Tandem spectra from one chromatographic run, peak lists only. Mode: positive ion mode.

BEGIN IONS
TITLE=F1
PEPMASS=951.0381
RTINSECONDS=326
199.1079 107
277.1546 999
278.1575 166
318.1800 69
346.1762 361
347.1790 73
360.1915 179
397.2444 83
445.2454 556
446.2475 152
459.2614 80
539.3194 92
542.2974 151
601.3350 67
638.3878 280
639.3896 105
756.4291 71
841.4803 113
END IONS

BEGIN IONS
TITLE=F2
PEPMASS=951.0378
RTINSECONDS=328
199.1066 160
277.1546 999
278.1577 151
294.1802 94
318.1815 109
346.1755 639
347.1780 113
360.1915 239
397.2466 138
445.2445 822
446.2483 169
539.3171 111
542.2954 141
638.3870 347
639.3895 96
653.3647 80
756.4280 87
841.4827 124
END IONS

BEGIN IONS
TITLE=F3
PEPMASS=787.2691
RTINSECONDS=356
153.0367 81
187.0532 39
188.0696 29
217.0967 147
218.1029 61
245.0920 999
246.0967 195
247.1022 26
265.1009 33
293.0955 545
294.0990 84
295.0942 31
313.1552 260
314.1614 190
315.1663 39
361.1588 173
362.1622 40
407.2403 28
END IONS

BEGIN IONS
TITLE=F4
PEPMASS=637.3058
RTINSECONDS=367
123.0420 82
137.0576 64
147.1156 133
181.0848 57
193.0814 77
209.0800 59
237.1079 66
239.0461 76
295.1121 68
323.1465 78
337.0229 420
393.0896 495
469.1146 91
525.1808 433
526.1887 144
581.2444 999
582.2446 294
637.3072 224
END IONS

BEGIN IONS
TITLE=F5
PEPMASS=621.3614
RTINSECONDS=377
123.0412 36
331.9510 40
393.9710 92
413.9741 41
415.9730 40
455.9871 48
457.9820 32
475.9943 96
477.9879 114
519.2919 41
521.3074 54
522.3171 29
540.0058 334
541.0096 30
558.0176 110
565.2994 39
619.4362 48
621.3612 999
END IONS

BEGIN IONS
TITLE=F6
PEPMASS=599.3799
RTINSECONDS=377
169.0502 239
204.1387 166
230.1180 629
232.1329 933
233.1363 171
248.1280 181
258.1111 134
260.1271 189
276.1229 904
277.1264 163
278.1379 166
294.1346 372
304.1179 483
322.1290 999
323.1326 237
331.1556 191
378.1913 316
548.3189 390
END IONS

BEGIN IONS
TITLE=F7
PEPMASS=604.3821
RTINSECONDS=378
123.0413 17
197.0782 11
329.1562 11
546.3036 70
547.3083 22
548.3200 99
549.3242 29
602.3669 549
604.3822 999
END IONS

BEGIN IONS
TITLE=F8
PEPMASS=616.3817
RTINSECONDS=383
123.0404 14
123.0795 13
137.0558 10
181.0837 12
197.0779 12
244.1323 15
246.1483 25
290.1378 16
336.1434 22
345.1717 11
486.2459 13
560.3188 107
561.3196 23
562.3333 79
563.3360 19
613.4442 12
614.4481 11
616.3821 999
END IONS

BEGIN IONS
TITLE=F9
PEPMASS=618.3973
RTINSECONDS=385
123.0408 26
181.0830 22
195.1000 24
295.0934 29
329.1544 26
369.1709 35
415.9736 30
475.9951 28
477.9880 29
540.0084 111
558.0149 33
560.3217 29
562.3325 86
563.3370 32
615.4589 53
616.3826 303
616.4637 29
618.3976 999
END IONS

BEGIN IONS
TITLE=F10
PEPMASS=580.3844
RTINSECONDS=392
122.0955 156
123.0413 240
137.0571 121
181.0835 164
223.0949 161
233.1151 120
237.1103 204
265.1042 126
295.1523 170
300.2919 134
302.1726 181
323.1484 157
330.1743 164
362.2345 225
376.2441 122
404.2421 296
478.3163 193
580.3877 999
END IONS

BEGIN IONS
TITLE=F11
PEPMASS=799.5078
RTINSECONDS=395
91.0402 16
123.0428 17
151.0721 33
193.0843 11
195.1004 13
219.1233 29
266.1484 19
279.1581 59
360.2116 13
407.2404 363
408.2438 88
488.2994 281
489.3002 77
490.3038 17
578.3483 12
663.4095 131
664.4106 46
799.5085 999
END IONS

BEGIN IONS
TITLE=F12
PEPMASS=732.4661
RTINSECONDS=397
602.3309 6
676.4037 52
677.4066 20
730.4504 77
732.4663 999
END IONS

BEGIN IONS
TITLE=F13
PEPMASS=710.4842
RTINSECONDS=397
284.1281 717
286.1435 414
302.1384 674
304.1530 164
312.1228 255
314.1385 226
330.1334 959
331.1356 158
332.1487 220
348.1447 712
358.1287 272
358.2010 177
376.1400 999
377.1433 198
386.1968 426
394.1498 267
404.2070 278
450.2129 200
END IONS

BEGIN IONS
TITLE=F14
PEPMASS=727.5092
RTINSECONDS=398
284.1281 417
286.1435 298
302.1395 479
314.1376 185
330.1342 713
332.1483 173
348.1440 599
358.1299 243
358.2016 206
376.1385 999
377.1429 205
386.1968 465
394.1509 378
404.2070 289
450.2128 322
506.2749 321
674.3880 466
676.4019 920
END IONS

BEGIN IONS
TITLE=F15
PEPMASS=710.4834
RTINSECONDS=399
256.1328 340
260.0915 204
284.1279 999
286.1432 373
302.1385 700
312.1226 205
328.1177 208
330.1339 976
346.1295 225
348.1439 481
358.1279 215
358.2024 631
374.1237 580
376.1393 672
386.1968 767
404.2072 220
430.1865 251
460.2692 343
END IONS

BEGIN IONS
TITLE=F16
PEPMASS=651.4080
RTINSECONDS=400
223.0949 13
279.1560 37
521.2712 12
593.3305 33
594.3354 10
595.3479 59
596.3478 23
649.3923 383
651.4084 999
END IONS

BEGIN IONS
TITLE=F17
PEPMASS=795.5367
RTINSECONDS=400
223.0934 158
237.1104 116
261.2211 194
401.2097 180
407.2374 135
429.2039 369
430.2068 120
447.2130 147
475.2798 169
503.2746 448
504.2767 120
521.2889 117
549.3514 197
577.3495 999
578.3520 416
579.3591 129
651.4257 441
652.4294 203
END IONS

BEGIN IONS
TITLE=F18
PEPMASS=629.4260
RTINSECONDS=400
123.0411 98
161.0592 199
175.0747 186
203.0698 704
221.0807 318
231.0650 83
247.0608 81
249.0762 200
249.1488 167
277.1434 999
278.1473 148
295.1530 90
305.1376 299
306.1431 84
323.1474 107
329.1582 90
351.2177 222
379.2111 256
END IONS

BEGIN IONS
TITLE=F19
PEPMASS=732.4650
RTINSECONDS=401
123.0413 21
137.0564 14
181.0837 15
197.0780 14
223.0908 14
237.1088 13
255.1216 20
279.1556 15
311.1478 11
329.1581 14
415.1869 14
477.3178 11
674.3870 19
676.4056 48
677.4021 16
730.3646 12
730.4497 363
732.4653 999
END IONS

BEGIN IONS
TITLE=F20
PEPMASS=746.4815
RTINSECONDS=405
137.0580 79
181.0837 59
197.0779 54
209.0771 64
255.1211 77
353.1551 173
353.1945 88
354.1621 55
355.1388 79
355.1719 139
357.1526 120
359.1697 68
377.3235 77
602.5216 133
688.4080 55
690.4231 71
744.4686 999
746.4825 986
END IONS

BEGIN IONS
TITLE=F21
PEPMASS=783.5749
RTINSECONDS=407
123.0420 39
137.0564 30
184.0725 60
195.0993 33
209.0778 29
237.1097 30
255.1182 31
301.1417 88
313.1631 31
391.2815 212
392.2853 47
393.2980 999
394.3010 226
395.3045 28
397.1861 35
413.2669 820
414.2706 192
415.2775 37
END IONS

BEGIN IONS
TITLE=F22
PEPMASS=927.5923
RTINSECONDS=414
123.0420 24
151.0725 32
197.0775 22
219.1233 36
266.1506 43
279.1583 52
347.2080 23
407.2407 221
408.2458 57
425.3777 37
597.4452 38
616.3830 181
617.3837 75
663.4056 51
664.4076 32
705.4352 28
706.4397 30
927.5922 999
END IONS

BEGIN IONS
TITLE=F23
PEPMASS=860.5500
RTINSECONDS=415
804.4872 29
805.4888 10
858.5347 69
860.5502 999
END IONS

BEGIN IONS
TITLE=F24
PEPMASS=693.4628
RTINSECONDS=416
105.0318 86
117.0707 99
120.0802 337
123.0412 73
137.0574 50
139.0754 50
193.0863 61
237.1104 55
238.1221 999
239.1255 170
255.1185 72
256.1330 327
313.1661 49
329.1563 50
369.1906 48
377.3197 49
385.1799 82
691.4502 95
END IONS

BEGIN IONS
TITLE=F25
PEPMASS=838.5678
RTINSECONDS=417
338.1391 433
356.1518 413
374.1601 281
384.1444 569
402.1549 999
403.1594 291
412.2143 147
420.1644 340
430.1504 242
440.2092 233
448.1606 431
456.2017 153
458.2175 468
459.2213 206
486.2851 199
504.2236 180
514.2792 367
515.2830 162
END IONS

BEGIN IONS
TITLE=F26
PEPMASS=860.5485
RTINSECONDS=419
137.0578 6
163.1097 7
255.1203 7
415.1756 29
416.1786 11
471.2359 32
472.2414 10
527.3002 30
528.3038 10
563.2288 12
581.2413 7
730.4147 6
731.4136 8
802.4681 10
804.4849 26
805.4892 10
858.5351 182
860.5499 999
END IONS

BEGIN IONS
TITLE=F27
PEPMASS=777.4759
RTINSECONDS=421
123.0411 11
255.1198 10
257.0810 17
279.1556 14
331.1560 12
359.1486 11
405.2259 17
433.2236 13
441.3716 9
507.2967 8
649.3554 11
721.4135 59
722.4159 23
723.4269 41
724.4323 13
774.5118 39
775.5212 20
777.4763 999
END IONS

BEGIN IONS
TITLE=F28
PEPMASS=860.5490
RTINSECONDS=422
123.0406 109
137.0583 105
181.0827 107
193.0845 68
195.0993 157
197.0786 87
209.0786 92
211.0954 79
237.1094 94
253.1021 75
255.1202 97
309.1276 76
311.1472 83
441.2096 71
857.5988 68
858.5400 188
858.5783 173
860.5496 999
END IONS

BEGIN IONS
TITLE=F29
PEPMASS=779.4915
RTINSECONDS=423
123.0405 10
137.0579 8
181.0819 6
184.0713 19
193.0815 8
195.0998 7
197.0780 8
209.0791 7
237.1082 6
295.1203 8
322.1703 8
329.1546 7
649.3515 12
721.4124 8
723.4285 42
724.4383 19
777.4779 90
779.4916 999
END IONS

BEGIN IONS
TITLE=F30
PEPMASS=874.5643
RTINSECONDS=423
816.4897 24
818.5013 22
872.5493 859
874.5645 999
END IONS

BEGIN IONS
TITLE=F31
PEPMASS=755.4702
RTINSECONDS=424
123.0416 13
137.0587 11
181.0828 9
184.0726 13
195.0996 10
209.0803 11
251.1264 9
257.0805 32
321.0954 9
331.1541 14
349.1629 10
359.1515 9
405.2275 16
433.2209 12
699.4071 35
700.4082 15
753.4504 16
755.4698 999
END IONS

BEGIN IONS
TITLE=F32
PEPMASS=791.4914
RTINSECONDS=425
661.3568 5
735.4291 45
736.4319 18
791.4913 999
END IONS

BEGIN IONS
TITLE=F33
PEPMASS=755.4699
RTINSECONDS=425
123.0416 15
137.0549 13
181.0829 8
184.0743 14
197.0777 11
209.0777 9
211.0917 10
237.1100 11
255.1201 15
267.1187 6
295.1515 6
329.1555 13
397.1806 8
409.2188 6
699.4079 46
700.4102 14
753.4548 20
755.4695 999
END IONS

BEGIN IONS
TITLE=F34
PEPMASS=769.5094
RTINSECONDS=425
269.0800 208
287.0902 296
289.1072 167
305.1004 186
315.0867 623
333.0964 999
334.1010 195
343.1549 230
351.1078 557
361.0913 249
371.1481 332
379.1030 567
389.1590 689
435.1645 190
445.2216 600
446.2272 160
463.2327 172
767.4692 188
END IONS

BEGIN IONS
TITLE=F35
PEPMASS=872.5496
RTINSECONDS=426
123.0422 50
123.0804 32
137.0570 45
138.0652 23
153.0514 26
181.0825 27
195.0985 31
197.0780 33
209.0784 23
295.1506 48
447.3244 148
448.3264 49
597.4446 77
598.4562 26
599.4628 24
812.5237 23
813.5594 36
872.5503 999
END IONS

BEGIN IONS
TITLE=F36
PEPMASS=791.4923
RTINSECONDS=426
661.3577 6
735.4288 49
736.4329 19
791.4926 999
END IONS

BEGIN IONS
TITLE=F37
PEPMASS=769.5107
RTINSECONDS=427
269.0810 770
287.0899 474
305.1009 266
315.0875 714
333.0962 999
343.1544 640
351.1071 635
361.1652 268
371.1497 507
379.1042 566
389.1600 760
417.2270 461
435.1658 250
445.2217 937
446.2256 237
491.3007 226
519.2960 297
767.4733 396
END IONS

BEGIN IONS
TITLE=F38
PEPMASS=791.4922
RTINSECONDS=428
661.3585 13
735.4286 42
736.4330 19
788.5264 5
791.4924 999
END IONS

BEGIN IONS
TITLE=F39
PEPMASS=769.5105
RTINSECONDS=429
241.0864 236
269.0808 999
270.0848 203
287.0913 148
315.0867 136
315.1584 200
333.0972 101
343.1550 593
344.1588 133
361.1646 111
371.1494 232
389.1596 122
389.2337 128
417.2288 571
418.2309 161
445.2227 332
491.3003 219
519.2963 239
END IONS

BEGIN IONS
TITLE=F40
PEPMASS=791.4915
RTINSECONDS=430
123.0417 10
137.0580 8
255.1189 8
661.3521 11
735.4283 49
736.4363 24
788.5453 6
791.4926 999
END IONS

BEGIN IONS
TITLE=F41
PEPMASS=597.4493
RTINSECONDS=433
122.0960 46
123.0413 84
181.0826 80
195.0993 54
209.0779 55
237.1097 68
255.1195 44
295.1519 69
311.1462 57
317.2085 95
319.2244 999
320.2283 187
321.2350 42
323.1485 47
337.1587 43
341.1582 42
595.4554 514
597.4528 213
END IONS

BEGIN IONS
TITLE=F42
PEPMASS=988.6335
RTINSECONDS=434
255.1227 6
932.5743 13
933.5778 8
986.6187 84
988.6331 999
END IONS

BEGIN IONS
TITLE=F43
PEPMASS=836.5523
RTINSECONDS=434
123.0411 94
197.0771 41
237.1099 41
255.1180 50
410.1909 40
530.2742 61
558.3407 49
586.3358 57
632.3500 47
632.4170 54
660.4124 67
688.4050 367
689.4111 199
690.4085 55
734.4883 103
735.4929 38
762.4727 53
836.5516 999
END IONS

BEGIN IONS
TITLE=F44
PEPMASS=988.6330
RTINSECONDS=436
932.5678 13
933.5710 6
986.6172 160
988.6326 999
END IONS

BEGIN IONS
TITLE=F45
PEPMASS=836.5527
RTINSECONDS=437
123.0416 27
238.1107 32
410.1948 34
484.2682 60
486.2805 28
512.2654 46
558.3411 41
586.3368 94
587.3361 51
632.3453 43
632.4139 31
660.4133 38
688.4059 235
689.4075 97
734.4841 91
735.4877 33
762.4779 48
836.5522 999
END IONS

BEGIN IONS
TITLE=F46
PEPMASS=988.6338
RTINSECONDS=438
109.0670 9
123.0407 8
123.0795 10
137.0557 13
181.0838 8
195.1000 13
197.0776 11
235.1318 10
295.1516 9
455.2229 10
499.2466 8
501.2533 8
529.2668 9
932.5684 9
933.5721 8
986.6172 389
988.6328 999
END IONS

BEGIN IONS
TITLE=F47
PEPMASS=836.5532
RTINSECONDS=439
123.0409 133
137.0574 89
181.0848 67
197.0828 69
237.1094 81
251.1266 85
255.1219 89
267.1206 67
269.1362 64
329.1567 62
415.1916 71
443.2273 113
459.2212 70
586.3334 92
688.4052 160
689.4119 85
734.4805 104
836.5536 999
END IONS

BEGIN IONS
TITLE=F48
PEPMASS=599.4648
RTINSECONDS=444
122.0964 530
123.0413 557
137.0565 288
181.0832 373
195.0973 343
197.0787 313
209.0772 341
237.1102 330
253.1045 292
255.1202 343
295.1509 338
313.1616 301
317.2068 341
321.2404 574
329.1566 498
341.1532 312
597.4487 911
599.4644 999
END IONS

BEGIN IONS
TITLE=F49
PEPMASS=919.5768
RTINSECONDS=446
863.5117 20
864.5156 10
919.5757 999
END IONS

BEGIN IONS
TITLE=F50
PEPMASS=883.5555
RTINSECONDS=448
123.0395 16
137.0580 22
181.0843 20
195.0977 19
209.0795 21
253.1035 16
307.1520 13
323.1479 9
325.1551 10
329.1562 20
381.1817 9
423.1980 9
427.1891 9
455.2338 10
601.4839 15
827.4888 31
881.5335 30
883.5549 999
END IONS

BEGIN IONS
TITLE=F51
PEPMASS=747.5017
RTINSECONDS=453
122.0956 9
123.0414 15
137.0573 9
195.0981 18
197.0773 18
209.0791 8
237.1107 10
255.1186 16
271.1127 8
329.1578 12
385.1856 17
387.1992 12
393.1966 9
691.4426 27
692.4442 11
693.4537 12
745.4853 88
747.5020 999
END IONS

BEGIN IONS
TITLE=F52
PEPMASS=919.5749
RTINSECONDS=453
123.0417 22
181.0800 13
193.0816 12
195.0963 17
197.0802 17
237.1062 14
253.1418 12
255.1185 20
321.1341 19
341.1483 12
343.1779 12
443.2229 15
499.2648 17
790.4433 11
863.5101 22
916.6141 61
917.6179 48
919.5776 999
END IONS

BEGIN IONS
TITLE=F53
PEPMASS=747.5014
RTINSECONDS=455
122.0968 11
123.0416 20
137.0575 9
181.0795 8
197.0794 9
209.0773 10
223.0958 9
237.1098 10
385.1812 8
393.1891 11
617.3702 11
691.4376 32
692.4395 20
693.4526 29
694.4594 14
744.5377 32
745.4868 96
747.5015 999
END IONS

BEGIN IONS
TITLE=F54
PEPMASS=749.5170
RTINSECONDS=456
122.0998 8
123.0410 17
137.0552 16
193.0831 8
197.0766 12
209.0762 9
237.1101 8
251.0902 19
253.1032 10
255.1191 15
313.1644 8
329.1574 13
387.2011 14
691.4427 9
693.4575 36
694.4557 16
747.5031 290
749.5167 999
END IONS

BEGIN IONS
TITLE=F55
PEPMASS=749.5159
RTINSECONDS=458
123.0400 21
137.0571 21
153.0494 16
195.1006 14
197.0797 15
205.0835 17
209.0782 14
223.0945 16
251.0922 92
255.1205 15
269.1019 25
329.1584 15
387.1983 22
635.3678 20
687.4825 27
693.4575 32
747.5018 349
749.5175 999
END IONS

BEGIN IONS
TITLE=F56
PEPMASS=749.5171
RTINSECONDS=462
123.0401 51
197.0759 35
205.0858 49
209.0782 35
223.0969 53
233.0784 51
237.1073 40
251.0908 155
255.1187 70
269.1019 211
270.1054 43
329.1577 36
385.1860 37
463.2307 34
687.4818 110
688.4875 61
747.5021 845
749.5181 999
END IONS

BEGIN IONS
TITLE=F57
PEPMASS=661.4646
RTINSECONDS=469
122.0970 129
123.0428 222
137.0562 119
197.0801 110
221.1142 97
225.0752 492
255.1197 118
311.1443 84
329.1561 233
341.1587 190
343.1650 96
377.1914 167
489.3187 88
549.3493 91
601.4420 141
658.4990 341
659.5085 208
661.4662 999
END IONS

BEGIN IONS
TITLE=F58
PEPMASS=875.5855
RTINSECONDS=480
123.0422 32
165.0513 23
181.0834 24
193.0805 27
197.0767 21
209.0796 26
237.1100 24
251.1275 28
253.1067 29
255.1189 31
293.1400 22
295.1538 34
311.1467 27
323.1457 22
819.5235 27
821.5310 27
873.5770 115
875.5870 999
END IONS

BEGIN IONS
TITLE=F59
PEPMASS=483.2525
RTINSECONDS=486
121.0617 274
122.0952 999
123.0416 638
179.1037 252
181.0839 424
195.0995 400
223.0941 292
235.1293 338
237.1077 525
251.1261 287
255.1189 292
267.1182 214
293.1354 210
295.1495 353
309.1665 213
351.1761 265
481.2463 226
483.2465 260
END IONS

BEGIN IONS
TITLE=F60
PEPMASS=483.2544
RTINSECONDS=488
122.0956 999
123.0401 449
137.0565 205
164.0789 213
177.0870 257
179.0667 246
181.0838 280
193.0819 357
195.0988 261
209.0780 267
223.0941 279
237.1088 641
251.1285 263
255.1219 311
295.1498 365
353.1932 216
481.2374 310
483.2529 254
END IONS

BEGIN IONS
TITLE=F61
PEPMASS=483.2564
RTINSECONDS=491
122.0973 999
123.0403 572
137.0575 388
177.0888 486
181.0821 619
183.0618 240
193.0849 256
209.0789 392
221.1158 287
223.0938 503
235.1303 453
237.1093 425
267.1221 269
295.1519 239
351.1811 238
353.1909 251
481.2711 251
483.2595 506
END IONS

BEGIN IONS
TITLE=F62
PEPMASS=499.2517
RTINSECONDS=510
121.0621 341
122.0963 539
123.0419 999
137.0581 627
179.0692 371
179.1019 262
181.0839 816
183.0635 390
193.0826 292
195.0974 671
197.0817 443
209.0774 389
223.0962 369
235.1330 267
237.1106 771
255.1209 634
295.1514 443
499.2516 292
END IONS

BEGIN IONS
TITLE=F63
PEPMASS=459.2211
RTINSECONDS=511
122.0950 114
123.0417 168
137.0576 95
138.0659 53
165.0532 66
179.0675 50
181.0825 85
183.0642 133
197.0767 120
237.1124 44
237.1445 77
239.0932 43
255.1216 184
267.1208 45
271.1137 52
325.1637 48
329.1588 53
457.3513 999
END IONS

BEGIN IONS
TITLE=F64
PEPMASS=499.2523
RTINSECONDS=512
121.0623 368
122.0959 376
123.0412 999
137.0579 629
179.0659 313
181.0830 890
183.0626 363
193.0833 323
195.0994 375
197.0803 344
209.0784 450
223.0932 359
237.1094 525
251.0897 323
251.1261 376
255.1210 803
295.1519 436
497.2736 472
END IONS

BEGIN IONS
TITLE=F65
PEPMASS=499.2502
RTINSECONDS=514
121.0631 246
123.0417 999
137.0573 477
177.0878 254
179.0657 235
181.0832 303
183.0618 229
193.0825 290
195.0995 358
197.0797 332
223.0915 330
237.1092 463
251.1272 247
255.1199 489
267.1214 287
309.1671 232
369.1925 249
497.2339 236
END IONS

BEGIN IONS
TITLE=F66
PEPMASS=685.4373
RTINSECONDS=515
121.0624 9
122.0962 10
123.0407 22
137.0562 12
177.0909 8
181.0824 17
197.0798 12
209.0780 9
211.0940 8
255.1209 23
325.1631 8
329.1581 19
341.1577 13
365.1964 8
381.1868 9
385.1865 8
387.1992 9
685.4360 999
END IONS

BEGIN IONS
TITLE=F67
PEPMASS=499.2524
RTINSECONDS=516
123.0414 719
137.0552 499
179.0688 394
181.0830 999
183.0628 404
193.0873 520
195.0978 531
209.0791 719
221.1132 487
223.0930 414
225.0712 384
237.1125 775
251.0990 442
251.1253 382
255.1201 662
267.1219 651
283.1135 372
295.1527 470
END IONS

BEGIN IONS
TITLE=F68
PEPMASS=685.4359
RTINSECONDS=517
685.4358 999
END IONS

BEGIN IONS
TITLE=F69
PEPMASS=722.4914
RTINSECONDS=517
439.2039 57
495.2664 328
496.2684 107
551.3290 385
552.3320 144
553.3379 28
607.3914 366
608.3948 138
609.3982 32
663.4550 222
664.4564 98
665.4611 21
685.4358 999
686.4401 245
END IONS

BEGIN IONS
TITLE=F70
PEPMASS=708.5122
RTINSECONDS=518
123.0421 65
439.2026 130
495.2656 600
496.2672 277
551.3289 797
552.3316 374
607.3912 671
608.3937 333
609.3970 97
663.4540 618
664.4565 156
665.4567 54
669.4643 165
670.4627 58
686.4730 84
687.4730 999
688.4742 290
708.5057 49
END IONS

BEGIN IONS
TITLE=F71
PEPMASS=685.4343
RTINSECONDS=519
685.4342 999
END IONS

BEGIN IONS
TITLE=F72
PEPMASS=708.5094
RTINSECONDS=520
123.0407 210
137.0582 337
237.1081 164
293.1320 161
295.1486 165
329.1571 205
439.1972 205
495.2624 736
496.2685 251
551.3237 731
552.3306 368
607.3876 759
608.3956 315
663.4483 711
664.4531 352
669.4630 213
687.4697 999
688.4733 328
END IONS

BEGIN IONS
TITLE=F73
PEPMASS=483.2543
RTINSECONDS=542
121.0617 428
122.0958 365
123.0408 999
137.0568 382
179.0671 271
181.0837 464
183.0624 240
193.0825 277
209.0762 366
223.0944 325
237.1088 604
253.1436 259
255.1194 247
267.1199 243
295.1516 530
481.2408 296
481.2697 277
483.2544 357
END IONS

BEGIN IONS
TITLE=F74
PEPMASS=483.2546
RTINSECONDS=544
122.0964 460
123.0406 999
137.0565 394
179.0677 690
181.0839 609
193.0835 458
195.0987 415
197.0784 429
209.0796 622
221.1141 373
223.0943 548
237.1117 548
255.1192 408
267.1201 327
293.1718 349
295.1526 404
481.2390 420
483.2511 380
END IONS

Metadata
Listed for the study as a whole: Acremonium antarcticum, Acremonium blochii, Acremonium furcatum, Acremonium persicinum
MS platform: impact HD
Preparation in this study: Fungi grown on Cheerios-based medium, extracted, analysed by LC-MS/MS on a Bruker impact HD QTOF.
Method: LC-MS/MS, Bruker impact HD
Medium: Cheerios-based medium
Data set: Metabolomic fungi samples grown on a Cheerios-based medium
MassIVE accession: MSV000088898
